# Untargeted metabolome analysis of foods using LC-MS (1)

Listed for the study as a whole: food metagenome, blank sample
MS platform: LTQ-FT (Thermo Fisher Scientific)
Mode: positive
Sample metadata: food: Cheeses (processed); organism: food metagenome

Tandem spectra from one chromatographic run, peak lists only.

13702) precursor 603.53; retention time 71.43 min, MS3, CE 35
179.3348	4
191.0093	3
247.3781	17
255.2979	6
265.3319	100
289.1232	4
303.3153	4
321.4358	20
511.6053	8
529.6896	19

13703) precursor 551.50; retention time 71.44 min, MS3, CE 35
239.3586	100
297.3227	14

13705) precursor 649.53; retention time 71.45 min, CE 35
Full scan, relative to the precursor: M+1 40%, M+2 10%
184.0432	68
265.2045	10
322.6717	7
338.0867	10
487.3646	100
488.4527	14
516.1122	5
546.1052	6
566.2740	19
631.5856	7

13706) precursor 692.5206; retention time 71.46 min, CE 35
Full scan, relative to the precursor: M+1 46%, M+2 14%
305.0993	2
481.3618	4
484.5219	3
545.7277	5
551.5563	100
593.6263	3
632.1590	3
662.6257	3
674.5568	6

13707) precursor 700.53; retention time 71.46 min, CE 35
265.8773	2
364.2646	100
444.5118	1
492.3830	2
569.8506	2
616.2376	1
634.6401	1
663.4296	1
670.9379	1
682.7960	10

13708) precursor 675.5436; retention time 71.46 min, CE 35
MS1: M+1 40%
371.1736	22
535.7223	33
593.9709	21
616.5510	28
618.3513	35
623.1162	51
642.8390	25
657.4903	55
658.4451	100
667.0124	27

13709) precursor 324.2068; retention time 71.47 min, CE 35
212.1209	3
268.2023	100

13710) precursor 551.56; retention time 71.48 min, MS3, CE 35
192.9777	100
211.0528	69

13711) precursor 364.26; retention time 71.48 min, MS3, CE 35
266.3621	100

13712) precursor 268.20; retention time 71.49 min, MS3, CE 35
212.0335	100
252.0619	7

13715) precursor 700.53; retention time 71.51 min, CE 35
337.1675	17
339.2335	3
343.2792	3
362.3104	3
363.8043	1
364.4368	100
523.6666	8
550.2593	2
551.6266	4
682.5467	7

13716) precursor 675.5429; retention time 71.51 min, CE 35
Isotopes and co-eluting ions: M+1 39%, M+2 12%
232.9263	26
397.9166	17
458.5474	22
515.1254	41
598.5893	17
642.4725	45
643.0997	100
644.5391	21
657.5486	33
658.4843	73

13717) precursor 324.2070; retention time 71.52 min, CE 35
212.1228	3
268.1528	100

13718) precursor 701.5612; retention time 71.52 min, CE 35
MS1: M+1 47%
364.2906	100
365.3568	66
366.4288	17
561.6941	7
588.8894	10
634.0144	12
640.6420	11
641.7224	7
683.5072	17
684.3888	42

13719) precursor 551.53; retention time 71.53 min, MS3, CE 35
210.8774	45
238.2648	39
238.9989	92
285.5671	50
295.3018	35
325.5889	19
455.5898	100

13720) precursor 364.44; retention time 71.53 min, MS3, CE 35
266.3088	100
284.3560	1

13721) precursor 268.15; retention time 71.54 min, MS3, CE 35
183.9523	1
212.1046	100
252.1973	8

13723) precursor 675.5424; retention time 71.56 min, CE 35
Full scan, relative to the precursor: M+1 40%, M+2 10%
336.9343	14
438.0804	13
465.2363	14
474.1467	19
491.4563	19
543.2668	21
606.4949	34
643.1423	40
656.5627	14
657.5535	100

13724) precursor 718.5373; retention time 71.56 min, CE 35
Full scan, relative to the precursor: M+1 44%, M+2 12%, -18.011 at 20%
474.1865	1
577.4992	100
578.5386	89
579.2181	1
683.1260	2
700.5760	2

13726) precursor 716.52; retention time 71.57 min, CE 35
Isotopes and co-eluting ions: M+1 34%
243.2270	2
528.1063	4
534.5986	2
575.5659	100
651.8984	4
688.5353	3
689.4927	3
695.3317	4
698.1345	8
699.1736	5

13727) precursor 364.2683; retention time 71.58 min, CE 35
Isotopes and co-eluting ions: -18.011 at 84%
104.9519	14
107.0899	13
138.9738	20
201.0150	17
262.3304	14
266.2673	12
327.8248	12
329.2762	13
346.2898	100
347.3905	36

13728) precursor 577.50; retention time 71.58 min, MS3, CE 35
179.2393	12
219.2022	11
239.0139	54
247.5225	37
249.2263	24
265.2406	100
285.2927	22
293.6393	23
503.3854	60

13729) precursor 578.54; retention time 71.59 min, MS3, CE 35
239.1486	21
240.1943	12
248.1981	26
265.4080	31
266.4666	22
472.2228	38
503.5246	100

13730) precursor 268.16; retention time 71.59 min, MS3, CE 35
166.1377	1
184.1741	1
212.0713	100
252.1132	6

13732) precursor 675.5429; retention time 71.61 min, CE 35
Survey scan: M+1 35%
380.2274	12
525.4084	20
537.8036	16
570.7589	13
601.3364	9
626.0305	12
640.0867	14
654.5716	10
657.3851	100
667.0950	15

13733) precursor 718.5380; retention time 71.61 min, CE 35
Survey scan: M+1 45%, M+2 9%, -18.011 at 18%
576.3519	1
577.6149	52
578.5805	100
601.6120	5

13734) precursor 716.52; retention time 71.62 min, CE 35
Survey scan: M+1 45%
420.4078	2
520.1576	3
552.6478	2
575.5408	100
584.6202	2
614.1918	2
680.2546	2
688.8117	2
698.1537	4
699.2031	7

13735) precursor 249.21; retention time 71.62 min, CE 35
101.0302	5
159.0365	1
172.9937	100
174.9583	13
187.1719	3
203.2365	2
231.0920	13

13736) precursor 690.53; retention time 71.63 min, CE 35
365.8220	6
378.2770	2
448.2054	2
460.1780	5
518.3863	3
549.5183	100
566.9401	3
616.3823	3
671.5234	2
672.9020	9

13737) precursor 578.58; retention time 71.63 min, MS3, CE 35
239.2162	24
265.3362	28
266.3354	100
466.1306	43
504.6666	39

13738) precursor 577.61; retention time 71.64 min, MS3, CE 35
219.2583	21
238.8524	40
247.1171	59
265.2464	100
297.2513	6
341.7864	34
503.5080	49

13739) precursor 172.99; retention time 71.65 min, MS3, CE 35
58.9644	16
114.9366	22
116.8358	100

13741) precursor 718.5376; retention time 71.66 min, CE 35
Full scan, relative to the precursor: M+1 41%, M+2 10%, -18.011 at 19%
349.0619	1
523.1423	2
577.5348	73
578.6038	100
618.0716	2
644.6400	1
701.5909	1

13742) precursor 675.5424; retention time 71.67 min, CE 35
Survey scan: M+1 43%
328.0079	85
379.3635	100
380.3202	23
631.5027	79
640.5380	39
657.6154	60

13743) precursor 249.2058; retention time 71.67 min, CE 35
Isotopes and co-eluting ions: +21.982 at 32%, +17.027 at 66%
100.8547	4
116.9264	8
136.8519	1
172.9192	100
174.8559	8
187.1859	1
193.0442	2
203.0826	1
221.1483	1
231.2902	7

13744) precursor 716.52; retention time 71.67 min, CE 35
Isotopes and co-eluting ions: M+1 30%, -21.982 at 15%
526.1328	3
570.9017	6
575.5052	100
586.1081	2
591.6262	2
672.6638	3
677.6368	4
680.0648	6
698.4471	9
699.2051	6

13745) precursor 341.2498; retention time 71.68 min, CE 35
135.1330	3
151.1010	2
168.8912	2
191.0521	2
211.0382	2
231.0941	3
247.2540	8
271.1046	2
294.8447	4
323.2924	100

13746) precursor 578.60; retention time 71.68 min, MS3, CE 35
239.9707	92
503.7813	100

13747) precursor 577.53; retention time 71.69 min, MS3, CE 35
219.2531	53
250.0831	38
265.5244	100

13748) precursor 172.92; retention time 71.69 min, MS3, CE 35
114.8087	72
116.8975	100

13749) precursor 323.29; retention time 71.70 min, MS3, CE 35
94.8892	24
117.1785	11
135.0297	11
223.2792	17
245.3059	14
247.1257	46
265.2704	16
287.2420	37
295.1150	33
305.2146	100

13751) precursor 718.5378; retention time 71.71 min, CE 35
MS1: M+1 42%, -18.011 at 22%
577.4800	100

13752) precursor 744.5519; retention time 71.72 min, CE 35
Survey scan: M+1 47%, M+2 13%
463.5100	1
469.5478	2
603.9122	20
604.7048	100
641.5649	1
712.0799	2
727.4072	1

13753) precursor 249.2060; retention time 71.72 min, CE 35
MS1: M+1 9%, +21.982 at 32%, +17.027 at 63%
114.8840	26
116.8789	6
133.1159	2
154.9090	1
159.0064	1
172.9062	100
174.7983	3
221.2576	2
231.0940	9

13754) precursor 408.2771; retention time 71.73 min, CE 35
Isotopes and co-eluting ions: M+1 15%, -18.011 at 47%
166.1888	22
271.1376	17
283.2380	24
336.9910	16
341.1922	90
359.4120	35
373.3272	26
378.3794	35
390.2419	70
391.4024	100

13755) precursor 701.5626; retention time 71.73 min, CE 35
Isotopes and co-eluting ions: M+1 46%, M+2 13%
226.2848	11
297.6893	18
364.4208	100
370.7317	10
512.2718	12
561.2424	14
587.2446	22
619.0969	29
659.1036	48
683.4363	19

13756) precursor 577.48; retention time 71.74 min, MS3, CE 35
187.3642	6
218.9850	6
221.4670	7
238.9825	38
247.2878	25
248.3260	8
265.2126	100
290.5387	6
321.3127	7
503.4828	20

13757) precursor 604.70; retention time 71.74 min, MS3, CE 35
208.1146	12
247.3056	31
248.3517	33
264.7658	42
265.4193	100
266.5778	33
321.6120	12
427.1521	25
511.7526	12
512.6949	17

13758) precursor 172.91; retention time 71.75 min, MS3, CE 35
50.9281	11
58.9915	25
94.2879	21
114.8661	62
116.9230	100

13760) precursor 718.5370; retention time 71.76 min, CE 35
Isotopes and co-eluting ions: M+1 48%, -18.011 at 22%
330.9974	2
543.8554	3
547.4609	2
577.4905	100
594.4264	1
688.0947	3

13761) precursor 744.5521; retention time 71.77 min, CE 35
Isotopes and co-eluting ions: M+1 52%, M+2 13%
603.6309	100
685.6257	1
726.6713	1
727.2777	1

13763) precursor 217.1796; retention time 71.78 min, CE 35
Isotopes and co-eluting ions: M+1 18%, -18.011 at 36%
127.0739	2
129.9916	4
145.1218	1
154.9709	2
160.8818	4
173.1124	8
176.0096	2
196.7798	3
199.0868	100
200.0753	5

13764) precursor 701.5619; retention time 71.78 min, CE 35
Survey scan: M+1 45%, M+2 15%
267.3304	5
337.2716	18
338.3585	7
364.2892	100
365.3347	36
592.6986	4
666.5003	4
682.4064	11
683.5145	21
684.1923	5

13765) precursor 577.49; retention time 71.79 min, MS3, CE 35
163.1896	18
239.1586	43
247.1992	23
263.2549	10
265.4236	100
266.4388	14
267.3738	8
297.3698	50
339.4053	13
559.7585	12

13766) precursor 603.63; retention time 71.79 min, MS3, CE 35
205.1038	5
247.4276	17
265.3166	100
321.4594	23
337.4994	7
339.5886	6
511.3231	3
529.3768	12
547.9890	2
549.5672	3

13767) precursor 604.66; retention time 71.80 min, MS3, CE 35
247.9493	42
263.4714	82
265.2357	48
266.4477	100
294.5392	20
322.2562	38
339.3365	100
454.7194	33
494.9820	21
547.7570	81

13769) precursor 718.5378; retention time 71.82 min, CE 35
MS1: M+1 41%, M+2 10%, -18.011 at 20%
577.5179	100

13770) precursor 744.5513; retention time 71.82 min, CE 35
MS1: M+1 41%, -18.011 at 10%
603.5840	100

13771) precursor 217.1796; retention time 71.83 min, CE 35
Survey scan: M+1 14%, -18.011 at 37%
138.9515	2
173.0885	4
175.2038	3
186.8023	1
190.1619	3
198.9999	100

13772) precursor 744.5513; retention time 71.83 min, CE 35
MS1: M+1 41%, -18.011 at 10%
385.0181	1
412.9677	1
558.4410	1
603.8665	38
604.5848	100
630.6087	1
713.1320	2
726.2423	1
727.5004	1

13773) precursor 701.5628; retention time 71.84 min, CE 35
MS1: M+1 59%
267.2220	5
337.3471	8
364.3361	100
365.3000	32
463.8822	7
497.9651	4
522.5994	8
634.6108	4
683.6954	26
687.3863	12

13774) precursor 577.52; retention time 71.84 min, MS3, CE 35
180.8819	17
237.2127	21
239.1812	21
265.3943	100
279.0313	15
303.4950	4
323.5207	4
503.7766	12
536.0179	11

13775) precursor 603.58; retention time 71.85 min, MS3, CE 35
247.1665	27
265.2750	100
339.4026	14
391.5479	22

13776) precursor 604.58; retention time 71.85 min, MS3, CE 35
247.3631	55
265.3837	100
266.1762	12
321.4221	26
324.5872	39
340.2364	29
529.6110	13

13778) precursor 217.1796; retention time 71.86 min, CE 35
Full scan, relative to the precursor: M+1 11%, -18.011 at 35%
146.8696	12
154.9825	4
199.0370	100

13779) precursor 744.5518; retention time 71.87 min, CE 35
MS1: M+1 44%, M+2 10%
480.2186	1
603.6216	100
726.4734	2

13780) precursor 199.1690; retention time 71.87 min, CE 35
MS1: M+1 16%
114.9996	3
129.1142	3
142.9257	2
163.1074	24
181.1257	100

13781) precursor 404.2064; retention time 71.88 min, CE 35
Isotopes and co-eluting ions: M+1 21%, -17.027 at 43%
136.9887	1
184.9597	2
266.9940	2
337.2181	16
344.2645	2
350.8627	2
355.1472	37
373.2309	3
387.2169	100
395.3148	1

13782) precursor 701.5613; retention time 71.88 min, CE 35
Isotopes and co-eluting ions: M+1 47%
291.0878	11
337.3565	22
364.2371	100
365.3552	44
398.7360	9
518.5227	8
566.2213	12
576.5955	9
682.6660	17
683.6089	26

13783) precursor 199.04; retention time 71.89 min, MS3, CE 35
110.9825	15
143.2969	29
171.1809	77
173.6270	32
181.3061	100

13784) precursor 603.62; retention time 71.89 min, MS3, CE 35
179.6046	11
201.1479	17
205.3249	5
214.6042	8
247.4188	13
265.3862	100
321.4500	20
323.3953	7
329.4023	7
529.7262	13

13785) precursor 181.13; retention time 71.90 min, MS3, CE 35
81.0244	2
94.9831	2
107.0520	3
109.0434	6
111.0694	3
121.0141	2
122.9896	5
125.0500	3
135.1228	3
163.0834	100

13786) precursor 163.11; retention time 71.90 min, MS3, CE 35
80.9975	20
83.0114	3
92.9935	8
94.9249	35
106.9959	100
120.9798	71
135.0452	80

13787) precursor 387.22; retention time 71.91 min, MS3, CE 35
119.0307	10
126.5965	8
137.2187	8
233.1830	8
245.2264	15
263.0462	76
265.1651	28
281.1403	100
355.9627	15
368.4745	8

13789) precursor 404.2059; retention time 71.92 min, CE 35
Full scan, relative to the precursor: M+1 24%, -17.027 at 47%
245.2708	1
337.2643	4
355.2873	16
369.3289	2
373.2268	1
387.2232	100

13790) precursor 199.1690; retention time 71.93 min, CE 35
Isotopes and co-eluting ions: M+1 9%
115.0492	2
128.9798	2
143.0602	3
163.1158	20
181.0573	100

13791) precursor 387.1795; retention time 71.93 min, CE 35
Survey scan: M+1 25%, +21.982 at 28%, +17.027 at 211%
119.1578	16
127.0614	27
144.9948	22
233.0806	27
245.0767	14
263.0698	100
265.3018	30
281.0948	94
368.4304	26
369.2703	31

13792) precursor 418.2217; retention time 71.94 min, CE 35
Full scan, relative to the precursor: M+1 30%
263.0987	3
267.0494	4
281.0546	5
311.3494	1
369.3036	6
387.2260	100
399.3569	1

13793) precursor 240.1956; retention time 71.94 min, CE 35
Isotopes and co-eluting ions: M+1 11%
81.9420	18
112.9682	8
137.9047	9
158.1619	16
194.1100	16
196.0217	13
204.1379	10
222.1423	100
222.9498	14
228.2747	10

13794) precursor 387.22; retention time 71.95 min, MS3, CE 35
137.1619	5
144.9789	9
232.7116	14
245.1897	15
263.0343	63
265.1113	50
281.1462	100
283.2750	13
303.8651	6
369.1401	13

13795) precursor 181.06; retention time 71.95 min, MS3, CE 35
81.0437	1
84.9068	2
97.0532	3
107.0027	2
108.9548	3
111.0125	3
121.0806	2
123.0928	1
135.1239	4
163.1010	100

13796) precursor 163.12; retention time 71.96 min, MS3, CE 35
68.8427	4
80.9267	16
82.8208	7
91.0111	2
93.0280	9
95.0001	18
107.0129	100
121.0367	61
133.1599	1
135.1020	39

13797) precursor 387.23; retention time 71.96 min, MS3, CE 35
118.9486	10
126.8890	18
144.8661	6
214.8430	6
233.1078	11
263.0697	51
265.1174	32
281.0920	100
283.0934	7
369.0907	12

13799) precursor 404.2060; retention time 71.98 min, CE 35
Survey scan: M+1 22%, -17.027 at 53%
280.9874	1
337.3787	2
355.2522	3
387.0406	100

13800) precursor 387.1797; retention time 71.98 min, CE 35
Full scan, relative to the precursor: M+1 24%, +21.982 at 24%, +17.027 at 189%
118.8755	15
127.0285	18
144.9206	9
203.0346	6
233.0480	15
245.0191	15
263.0372	63
265.0722	20
281.0906	100
369.2909	25

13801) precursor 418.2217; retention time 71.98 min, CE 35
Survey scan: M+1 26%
263.0424	1
267.0461	3
281.1241	5
369.1744	6
387.1060	100

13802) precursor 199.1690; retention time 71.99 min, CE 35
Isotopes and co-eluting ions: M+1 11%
115.0757	1
128.9007	2
143.0053	3
163.1317	24
181.0638	100

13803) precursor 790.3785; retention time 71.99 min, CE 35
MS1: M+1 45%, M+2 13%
373.4349	43
529.5671	44
577.6649	55
642.0780	38
745.7003	100
754.2994	45
756.7238	52
772.0557	99
772.7122	40
773.3789	37

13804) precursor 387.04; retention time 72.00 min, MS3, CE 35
119.1276	16
126.9640	21
184.9776	9
202.9434	15
233.0919	16
245.0675	23
262.9051	63
265.1516	29
281.1617	100
369.3712	9

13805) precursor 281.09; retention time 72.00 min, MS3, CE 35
97.1005	5
109.0442	6
119.0058	15
125.7511	4
126.8287	15
136.8925	7
144.8162	14
200.9875	6
214.7353	4
262.9960	100

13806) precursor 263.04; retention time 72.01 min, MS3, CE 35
108.9445	15
119.0105	39
127.0307	11
233.0876	45
244.8943	100

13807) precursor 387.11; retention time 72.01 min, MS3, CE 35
118.9462	14
126.9613	11
136.9503	19
144.3828	6
233.1448	9
245.0035	14
262.9335	68
265.0593	34
281.0272	100
369.3737	12

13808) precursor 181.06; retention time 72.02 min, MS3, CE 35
80.9201	2
97.1113	3
107.0727	3
109.0718	5
120.9765	3
122.9476	5
125.0938	2
135.1537	2
137.0216	2
163.1173	100

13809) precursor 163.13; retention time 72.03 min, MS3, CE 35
80.9448	22
92.9940	32
95.0306	21
107.1015	80
108.9647	3
120.9646	100
133.1650	1
135.0861	81

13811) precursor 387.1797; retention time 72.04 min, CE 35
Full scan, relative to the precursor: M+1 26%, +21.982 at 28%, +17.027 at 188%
126.8966	18
203.1103	8
233.0580	17
245.1561	12
263.0686	74
265.2630	26
281.0489	100
368.8770	21
369.6530	11
375.3807	10

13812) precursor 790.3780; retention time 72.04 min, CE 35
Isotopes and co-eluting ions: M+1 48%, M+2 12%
374.4118	39
501.1856	42
545.5692	37
688.6227	29
699.7076	44
715.2802	72
725.9329	100
731.9420	64
744.7803	27
752.5273	40

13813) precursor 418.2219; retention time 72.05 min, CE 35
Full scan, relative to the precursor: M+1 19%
263.0209	2
267.1249	3
281.1191	5
369.2503	5
387.1028	100

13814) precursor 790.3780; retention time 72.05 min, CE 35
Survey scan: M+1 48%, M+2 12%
299.0222	76
511.2900	61
527.2403	49
574.3900	57
626.4302	99
662.7043	55
699.6187	52
729.2999	52
747.5888	80
773.2789	100

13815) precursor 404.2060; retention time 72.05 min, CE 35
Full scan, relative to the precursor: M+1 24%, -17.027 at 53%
228.0526	3
282.1500	3
307.3671	1
333.1355	1
341.2386	3
373.3564	1
388.2832	100
390.7087	1
396.2833	5
396.8878	1

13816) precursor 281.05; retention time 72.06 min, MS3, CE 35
96.9332	32
118.9429	100
126.9742	25
144.9938	27
202.9896	3
214.6624	13
221.2728	16
233.1232	7
245.2679	14
263.1077	100

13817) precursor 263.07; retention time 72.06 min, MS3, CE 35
109.1306	2
118.7462	46
127.0347	14
232.9989	54
244.9523	100

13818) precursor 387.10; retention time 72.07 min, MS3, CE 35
119.1129	12
126.9675	23
137.0079	10
144.9522	10
233.0811	22
245.0585	12
262.9797	81
265.1191	28
281.1099	100
369.1329	15

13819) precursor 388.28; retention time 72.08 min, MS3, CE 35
120.0683	26
204.0727	25
215.1964	31
245.9728	32
262.8951	58
263.9245	100
266.1130	23
281.0404	40
282.0145	90
360.5674	24

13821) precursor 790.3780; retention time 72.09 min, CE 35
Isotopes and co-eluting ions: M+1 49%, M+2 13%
420.9296	66
468.2715	67
528.1143	62
536.5350	74
609.5295	100
669.6425	65
752.8442	81
760.9969	70
771.5950	81
772.7557	70

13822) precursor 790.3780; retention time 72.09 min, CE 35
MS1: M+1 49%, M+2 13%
500.8333	32
571.6414	51
644.4672	61
650.4736	31
663.4799	32
708.9525	32
756.6310	53
772.4946	100
773.4469	42
774.9368	58

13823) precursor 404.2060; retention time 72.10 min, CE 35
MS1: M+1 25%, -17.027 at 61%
199.9961	2
268.1229	1
341.2919	1
354.9182	1
359.3015	1
370.0573	1
388.0166	100

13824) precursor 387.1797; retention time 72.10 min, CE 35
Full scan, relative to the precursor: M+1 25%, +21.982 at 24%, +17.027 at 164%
118.9282	18
126.9160	20
144.9700	15
232.8362	25
262.9776	56
264.0635	30
265.2344	29
266.2877	16
281.0606	100
282.1242	61

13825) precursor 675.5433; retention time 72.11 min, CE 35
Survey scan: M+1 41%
289.0048	12
437.3381	23
473.4122	13
505.5118	12
560.0905	20
590.0771	20
597.6056	14
648.8800	20
657.5029	100
661.6465	15

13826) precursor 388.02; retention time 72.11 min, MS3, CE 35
120.3589	17
128.0328	13
214.7167	32
233.1686	15
262.7587	22
263.7556	54
265.1454	36
281.2516	100
282.0909	21
323.3649	12

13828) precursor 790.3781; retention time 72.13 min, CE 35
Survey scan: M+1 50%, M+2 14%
333.0942	34
519.5396	36
580.4725	33
626.3775	62
662.6180	73
719.6532	59
756.7454	34
772.7070	54
773.5850	100
775.1282	62

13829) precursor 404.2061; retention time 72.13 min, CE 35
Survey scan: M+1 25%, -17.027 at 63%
199.9723	4
227.9797	2
313.1899	1
338.2242	2
344.3754	1
348.3300	1
355.1373	2
356.3817	3
382.8756	2
388.2295	100

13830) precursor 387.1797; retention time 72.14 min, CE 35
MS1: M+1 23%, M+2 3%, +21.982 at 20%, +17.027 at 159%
119.0060	17
126.8891	31
233.0108	20
234.0538	31
262.9752	81
264.0845	42
265.1718	16
281.0583	100
282.0352	86
370.9018	22

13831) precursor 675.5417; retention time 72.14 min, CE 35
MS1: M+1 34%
296.0754	21
494.0575	34
511.1752	38
534.4693	17
538.6157	27
567.7493	40
621.0098	15
643.3848	12
657.4484	100
658.4321	24

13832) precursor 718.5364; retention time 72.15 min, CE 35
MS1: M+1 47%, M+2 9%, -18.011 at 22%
549.2870	1
577.5421	100
578.6282	91

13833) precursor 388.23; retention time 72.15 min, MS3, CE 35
118.9985	36
120.0806	66
138.0544	22
233.1317	31
245.9761	22
264.1686	100
265.9382	91
280.9408	84
281.9896	68
346.4437	38

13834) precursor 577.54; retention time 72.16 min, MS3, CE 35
223.1597	17
238.4769	47
239.2342	8
265.3112	100
292.7358	47
323.7017	26
372.3146	9
391.6804	23

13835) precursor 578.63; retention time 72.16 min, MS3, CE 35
163.1793	24
166.0678	22
239.2878	47
240.1042	38
247.3590	87
265.2997	100
266.2961	39
303.4417	28
322.4047	53
504.6506	25

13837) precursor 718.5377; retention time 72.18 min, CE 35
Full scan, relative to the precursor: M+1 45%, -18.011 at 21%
557.7625	1
576.2120	1
577.5853	100
